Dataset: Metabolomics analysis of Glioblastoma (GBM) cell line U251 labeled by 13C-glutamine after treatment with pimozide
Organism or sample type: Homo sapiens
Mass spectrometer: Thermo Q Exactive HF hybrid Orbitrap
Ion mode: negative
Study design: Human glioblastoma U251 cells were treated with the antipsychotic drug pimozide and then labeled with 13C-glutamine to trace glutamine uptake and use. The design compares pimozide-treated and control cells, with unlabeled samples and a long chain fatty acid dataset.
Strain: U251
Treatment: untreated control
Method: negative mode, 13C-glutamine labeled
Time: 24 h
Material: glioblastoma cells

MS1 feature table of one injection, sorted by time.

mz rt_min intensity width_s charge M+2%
281.003 17.71 2.3e5 5 - -
144.992 17.71 1.8e5 7 - -
269.139 17.72 2.6e5 5 1 -
262.993 17.73 2.2e5 11 1 -
305.081 17.73 3.4e5 4 1 -
220.984 17.73 2.1e5 5 - -
303.007 17.74 2.1e5 20 1 -
245.002 17.74 2.1e5 8 - -
280.984 17.75 1.7e5 21 - -
289.069 17.76 3.2e5 4 - -
227.129 17.77 2.2e5 4 1 -
287.012 17.80 2.5e5 35 - -
259.000 17.80 2.8e5 5 1 -
326.988 17.82 2.1e5 6 1 -
258.981 17.82 1.6e5 9 - -
240.990 17.83 1.0e6 4 - -
291.007 17.84 3.1e5 8 - -
343.020 17.85 1.7e5 16 - -
329.004 17.87 3.3e5 12 1 -
272.996 17.87 2.2e5 21 1 -
255.066 17.87 1.9e5 4 1 -
283.001 17.87 2.2e5 45 1 -
207.102 17.87 4.2e5 4 1 -
423.007 17.87 2.4e5 43 - -
315.181 17.89 3.3e5 4 - -
282.982 17.92 4.8e5 4 1 -
256.985 17.93 1.4e6 4 1 -
328.987 17.93 2.6e5 4 - -
234.983 17.94 2.1e5 4 1 51
243.160 17.96 5.3e5 4 1 -
258.981 17.98 6.9e5 6 1 -
361.011 18.00 3.5e5 14 - -
305.003 18.00 4.9e5 27 - -
326.988 18.03 1.7e5 6 1 -
356.997 18.06 3.9e5 29 - -
296.978 18.08 2.7e5 4 1 -
320.997 18.09 4.0e5 11 1 -
318.982 18.09 2.6e5 6 - -
300.991 18.09 2.4e5 58 - -
284.997 18.09 1.7e5 89 - -
346.994 18.11 3.3e5 14 - -
314.988 18.13 1.5e6 4 1 -
321.132 18.13 2.7e5 4 - -
209.155 18.14 6.2e5 4 1 -
177.092 18.15 9.2e5 4 1 -
191.108 18.17 8.6e5 4 1 -
274.976 18.17 9.8e5 4 1 -
257.139 18.21 2.4e5 7 1 -
322.993 18.22 3.3e5 27 1 -
332.997 18.22 1.6e5 47 1 -
353.004 18.24 1.7e5 31 - -
379.000 18.25 4.2e5 7 1 -
338.988 18.28 3.5e5 7 - -
374.986 18.29 2.4e5 18 1 -
146.966 18.37 3.6e5 109 - -
241.144 18.37 2.5e5 6 1 -
293.175 18.41 2.7e5 5 1 -
325.009 18.41 2.5e5 23 - -
298.993 18.47 1.7e5 6 - -
323.150 18.47 3.0e5 4 1 -
370.993 18.48 1.6e5 28 - -
337.009 18.49 1.8e5 29 - -
343.000 18.57 2.8e5 16 - -
132.868 18.69 3.6e5 163 - -
355.000 18.71 2.4e5 27 - -
231.931 18.73 1.6e5 156 - -
239.129 18.79 1.4e6 4 1 2
224.093 18.79 2.2e5 5 - -
195.139 18.79 2.1e5 5 1 -
293.175 18.88 1.9e5 4 - -
360.989 18.91 1.7e5 9 1 -
372.989 18.93 2.2e5 14 - -
210.077 18.94 2.8e5 5 1 -
134.865 18.97 3.7e5 161 - -
323.150 19.08 1.7e5 5 - -
253.083 19.14 4.0e5 5 1 -
255.087 19.31 3.6e5 5 - -
275.165 19.34 3.9e5 5 1 2
239.067 19.72 1.8e5 4 - -
233.154 19.90 1.2e6 4 1 2
118.924 20.08 5.8e5 50 - -
117.929 20.08 1.9e5 86 - -
249.149 20.40 2.0e5 5 - -
520.909 20.40 1.7e5 54 - -
387.156 20.73 4.0e5 4 1 5
387.156 20.98 2.7e5 14 - -
228.994 21.04 5.8e5 164 - -
182.988 21.12 1.1e6 164 - -
86.008 21.42 2.1e5 152 - -
398.233 21.66 4.4e5 4 1 5
146.966 21.75 2.3e5 35 - -
248.973 21.78 1.6e5 72 - -
116.921 21.83 8.0e5 44 - -
117.919 21.83 2.1e5 36 - -
113.926 21.87 3.4e5 45 - -
101.934 21.87 1.4e6 35 - -
145.923 21.87 7.8e5 36 - -
98.939 21.87 6.4e5 35 - -
102.932 21.87 3.5e5 32 - -
158.939 21.87 2.0e5 125 - -
142.929 21.89 3.5e5 36 - -
141.924 21.89 5.1e5 23 - -
377.272 21.89 4.6e5 4 1 9
134.895 21.98 1.4e6 22 - -
355.158 21.98 5.1e5 3 1 -
136.892 21.98 4.7e5 22 - -
135.895 21.98 1.6e5 21 - -
162.982 22.04 1.6e5 38 - -
99.926 22.11 1.1e6 32 - -
135.971 22.11 1.1e6 1 - -
119.947 22.11 4.3e5 1 - -
146.966 22.11 4.0e5 1 - -
100.961 22.11 2.9e5 1 - -
112.006 22.11 2.4e5 1 - -
197.963 22.11 2.0e5 1 - -
323.908 22.11 1.7e5 1 - -
125.900 22.12 1.5e6 1 - -
510.880 22.12 1.4e6 1 - -
230.766 22.12 1.1e6 1 - -
134.047 22.12 1.1e6 1 - -
227.793 22.12 8.8e5 1 - -
170.944 22.12 7.9e5 1 - -
92.928 22.12 7.5e5 1 - -
296.890 22.12 7.4e5 1 - -
444.890 22.12 7.0e5 1 - -
364.877 22.12 5.2e5 1 - -
236.758 22.12 5.0e5 1 - -
159.869 22.12 4.8e5 1 - -
94.925 22.12 4.8e5 1 - -
298.886 22.12 4.6e5 1 - -
333.937 22.12 4.3e5 1 - -
432.864 22.12 3.8e5 1 - -
500.851 22.12 3.5e5 1 - -
366.874 22.12 3.4e5 1 - -
388.921 22.12 3.2e5 1 - -
580.865 22.12 3.2e5 1 - -
127.897 22.12 3.2e5 1 - -
456.908 22.12 3.2e5 1 - -
320.934 22.12 3.2e5 1 - -
228.902 22.12 3.1e5 1 - -
68.996 22.12 2.8e5 4 - -
524.896 22.12 2.8e5 1 - -
218.988 22.12 2.7e5 1 - -
172.941 22.12 2.6e5 1 - -
714.844 22.12 2.6e5 1 - -
401.925 22.12 2.6e5 1 - -
568.839 22.12 2.6e5 1 - -
434.862 22.12 2.4e5 1 - -
265.950 22.12 2.4e5 1 - -
139.002 22.12 2.4e5 1 - -
230.899 22.12 2.0e5 0 - -
200.998 22.12 2.0e5 1 - -
250.994 22.12 2.0e5 1 - -
469.912 22.12 1.8e5 1 - -
398.950 22.12 1.6e6 1 - -
100.904 22.12 1.5e6 1 - -
234.761 22.12 1.4e6 1 - -
466.937 22.12 1.4e6 1 1 -
262.975 22.12 1.4e6 1 - -
656.885 22.12 1.0e6 1 - -
534.924 22.12 9.8e5 1 - -
231.945 22.12 9.6e5 1 - -
578.868 22.12 9.6e5 1 - -
339.911 22.12 8.0e5 1 1 -
367.906 22.12 7.5e5 1 1 -
435.893 22.12 7.5e5 1 - -
602.912 22.12 7.2e5 1 - -
233.943 22.12 6.6e5 1 - -
475.886 22.12 6.2e5 1 1 -
194.989 22.12 5.4e5 1 - -
512.878 22.12 5.3e5 1 - -
335.836 22.12 4.7e5 0 - -
724.873 22.12 4.5e5 1 - -
646.856 22.12 4.4e5 1 - -
168.924 22.12 3.8e5 1 - -
543.872 22.12 3.5e5 1 - -
332.921 22.12 3.4e5 1 - -
144.894 22.12 3.3e5 1 - -
400.909 22.12 3.0e5 1 - -
468.898 22.12 2.7e5 0 - -
113.981 22.12 2.5e5 1 - -
109.986 22.12 2.5e5 1 - -
108.935 22.12 2.3e5 1 - -
503.880 22.12 2.2e5 1 - -
407.900 22.12 1.8e5 1 - -
152.991 22.12 1.7e5 1 - -
264.934 22.12 1.7e5 1 - -
273.127 22.12 1.6e5 1 - -
464.878 22.12 1.4e6 1 1 40
410.906 22.12 9.9e5 1 1 41
532.865 22.12 9.3e5 1 - -
386.862 22.12 8.5e5 1 - -
388.858 22.12 5.8e5 1 - -
478.893 22.12 4.4e5 1 - -
600.853 22.12 4.1e5 1 - -
400.881 22.12 3.8e5 1 - -
534.861 22.12 3.7e5 1 - -
546.880 22.12 3.6e5 1 - -
393.893 22.12 3.1e5 1 - -
454.849 22.12 3.0e5 1 - -
